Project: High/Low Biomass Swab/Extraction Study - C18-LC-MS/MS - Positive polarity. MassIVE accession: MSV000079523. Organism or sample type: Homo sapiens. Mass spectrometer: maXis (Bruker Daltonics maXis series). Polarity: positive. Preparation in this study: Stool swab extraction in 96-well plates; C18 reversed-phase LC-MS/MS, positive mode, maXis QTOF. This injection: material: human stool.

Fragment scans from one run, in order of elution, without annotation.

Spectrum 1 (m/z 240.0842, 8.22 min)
strong (>30%): 85.873 95.084 96.089 109.100 139.107 158.080 159.080 172.096 173.101 174.098 195.123 240.087
medium (5-30%): 128.056 133.088 133.973 223.188

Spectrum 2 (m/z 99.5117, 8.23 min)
strong (>30%): 99.068 99.514 99.540 99.643 99.873
medium (5-30%): 99.569

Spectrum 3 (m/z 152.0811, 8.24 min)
strong (>30%): 152.084
medium (5-30%): 111.092 136.033 136.068

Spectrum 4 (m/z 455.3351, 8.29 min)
strong (>30%): 184.890 203.050 214.116 225.111 255.102 269.214 276.984 320.850 331.695 337.111 351.253 385.176 399.208 413.083 413.269 428.223 453.391 455.332

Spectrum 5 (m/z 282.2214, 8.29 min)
strong (>30%): 186.112 282.222
medium (5-30%): 101.063 111.119 129.089 130.144 133.081 155.046 157.123 187.117 198.103 200.125 201.131 211.130 211.199 227.102 239.869 254.094

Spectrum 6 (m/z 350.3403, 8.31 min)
strong (>30%): 107.094 160.100 167.031 172.087 174.117 212.162 249.265 264.737 282.284 293.193 304.261 304.316 308.260 308.327 324.113 333.298 333.781 350.341

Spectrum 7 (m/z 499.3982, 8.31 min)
strong (>30%): 165.020 175.149 177.126 206.127 254.098 316.251 381.315 430.295 476.375 496.337 496.806 497.380 497.824 499.396
medium (5-30%): 266.176 268.117 278.807 429.145

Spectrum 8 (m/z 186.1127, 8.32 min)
strong (>30%): 95.061 117.977 127.978 128.070 132.965 141.124 142.096 145.959 161.972 163.967 167.111 169.114 181.947 186.113
medium (5-30%): 101.055
weak (<5%): 167.090

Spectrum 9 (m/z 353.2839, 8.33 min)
strong (>30%): 101.045 331.301 332.380 351.248 351.336 353.286
medium (5-30%): 75.024 99.060 117.078 181.203 243.064 275.226 283.290 311.173 313.294 334.227 335.279 350.315

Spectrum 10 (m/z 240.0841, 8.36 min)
strong (>30%): 158.084 172.097 173.093 212.081 217.128 240.084
medium (5-30%): 85.101 87.041 141.162 151.081 155.019 159.083 169.111 172.126 172.904 205.175

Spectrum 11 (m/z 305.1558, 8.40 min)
strong (>30%): 162.101 305.155
medium (5-30%): 113.053 122.963 136.094 163.092 167.054 169.849 171.014 180.099 207.124 245.222 247.113 258.131 263.832 295.878 303.134
weak (<5%): 231.074

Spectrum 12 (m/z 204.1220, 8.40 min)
strong (>30%): 87.049 97.103 101.057 122.089 144.102 145.103 148.085 158.079 162.121 162.904 163.087 164.079 164.109 164.951 169.082 186.063 187.054 204.121

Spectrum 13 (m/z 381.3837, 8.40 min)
strong (>30%): 114.092 148.945 163.145 170.165 172.097 184.893 189.006 227.143 239.177 269.135 312.187 321.156 321.314 338.339 379.201 379.314 379.375 381.387

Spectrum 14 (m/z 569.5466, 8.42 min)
strong (>30%): 83.084 162.015 254.098 267.268 285.276 303.329 337.105 569.539
medium (5-30%): 95.088 135.124 162.902 197.899 211.092 249.257 286.289 529.079 536.990 540.518

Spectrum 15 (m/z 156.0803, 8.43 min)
strong (>30%): 97.070 111.088 114.130 137.056 156.079
medium (5-30%): 137.928

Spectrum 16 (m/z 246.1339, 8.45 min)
strong (>30%): 107.969 108.064 119.089 124.087 125.088 148.091 159.095 162.901 165.112 172.093 174.104 186.110 189.064 189.110 205.124 207.102 230.135 246.135

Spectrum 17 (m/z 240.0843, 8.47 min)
strong (>30%): 172.097 240.081
medium (5-30%): 76.946 85.101 87.049 89.062 158.082 160.115 163.110 173.106 180.876 187.991 199.109 219.862

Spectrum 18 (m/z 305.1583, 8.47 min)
strong (>30%): 305.157
medium (5-30%): 107.965 125.124 165.058 169.098 211.173 229.110 238.139 240.871 244.081 248.898 280.839 280.899 285.160 285.281 290.110 303.145 303.280

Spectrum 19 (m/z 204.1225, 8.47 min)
strong (>30%): 101.057 111.123 122.098 130.082 130.095 144.108 146.067 162.915 164.087 177.139 184.102 204.124
medium (5-30%): 130.085 162.104
weak (<5%): 143.853

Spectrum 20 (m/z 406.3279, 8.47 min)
strong (>30%): 89.062 101.067 151.153 155.118 184.885 211.242 221.178 250.188 266.176 276.991 288.166 297.852 298.768 318.327 349.356 360.317 360.763 406.332

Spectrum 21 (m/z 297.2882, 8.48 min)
strong (>30%): 80.951 89.064 93.074 135.119 184.888 186.101 196.088 220.280 233.070 236.029 239.236 257.088 257.246 260.112
medium (5-30%): 130.121 239.084 258.246 280.260

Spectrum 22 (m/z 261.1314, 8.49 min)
strong (>30%): 261.131
medium (5-30%): 82.947 146.813 172.097 174.093 184.105 186.121 200.126 201.117 209.161 214.116 216.113 219.882 221.016 231.875 243.132 244.128 245.151

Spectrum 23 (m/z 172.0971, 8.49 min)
strong (>30%): 86.059 87.043 113.032 152.880 167.154

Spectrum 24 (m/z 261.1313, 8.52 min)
strong (>30%): 261.131
medium (5-30%): 80.947 109.079 123.084 132.987 162.104 172.097 185.099 186.112 203.067 216.101 220.954 232.130 233.121 241.281 244.106 252.104 259.113

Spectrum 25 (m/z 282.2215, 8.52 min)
strong (>30%): 282.220
medium (5-30%): 80.947 83.050 97.103 101.059 111.081 125.093 134.097 162.996 164.076 185.892 186.071 186.106 186.120 200.128 211.141 247.247 265.139

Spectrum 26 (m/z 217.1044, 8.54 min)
strong (>30%): 201.102 217.104
medium (5-30%): 86.059 101.063 130.087 136.101 145.074 157.048 199.120 202.068

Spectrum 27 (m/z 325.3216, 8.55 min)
strong (>30%): 83.086 109.104 129.096 159.972 207.216 233.100 240.109 248.271 267.267 285.279 286.296 309.184 325.318
medium (5-30%): 89.058 113.127 181.160 323.253 323.315

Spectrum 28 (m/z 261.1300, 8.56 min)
strong (>30%): 261.131
medium (5-30%): 101.037 101.061 128.070 130.968 149.098 180.868 183.092 184.098 187.114 188.886 200.976 202.094 214.881 217.134 217.155 259.189
weak (<5%): 192.987

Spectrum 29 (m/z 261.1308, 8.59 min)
strong (>30%): 261.133
medium (5-30%): 145.009 158.098 180.088 184.893 187.108 194.019 198.072 202.099 216.101 217.070 217.140 222.090 225.098 243.131 245.225 255.916 259.260

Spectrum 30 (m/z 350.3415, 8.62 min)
strong (>30%): 86.061 127.086 149.128 175.086 180.139 185.185 213.011 253.020 290.157 313.176 315.193 321.322 321.363 334.046 342.945 348.175 348.271 348.676
